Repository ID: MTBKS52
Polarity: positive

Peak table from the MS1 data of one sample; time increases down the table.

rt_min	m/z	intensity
13.05	976.385	1.4e1
13.06	463.701	1.6e1
13.06	464.191	5.1e1
13.06	855.427	3.5e1
13.06	975.362	3.0e1
13.06	902.900	2.7e1
13.07	139.990	7.1e1
13.07	901.400	6.4e1
13.07	466.689	5.3e1
13.07	927.361	3.5e1
13.08	977.375	2.3e1
13.08	839.427	2.3e1
13.09	595.253	8.3e1
13.09	182.960	3.5e1
13.09	415.198	2.1e1
13.09	633.357	1.7e1
13.09	823.312	1.6e1
13.10	926.358	4.3e1
13.10	533.369	3.7e1
13.11	335.244	5.4e1
13.11	856.433	2.0e1
13.11	245.872	1.5e1
13.12	901.389	4.9e1
13.12	898.431	3.8e1
13.12	749.332	1.5e1
13.12	712.411	7.8e1
13.13	694.403	3.5e1
13.13	545.341	2.8e1
13.13	546.357	1.9e1
13.13	682.297	1.9e1
13.13	812.399	1.6e1
13.14	353.254	6.7e1
13.14	115.971	3.1e1
13.14	929.345	2.0e1
13.14	976.375	1.8e1
13.16	143.963	3.7e1
13.16	269.164	1.5e1
13.17	263.229	4.4e1
13.17	340.345	2.8e1
13.17	141.001	2.6e1
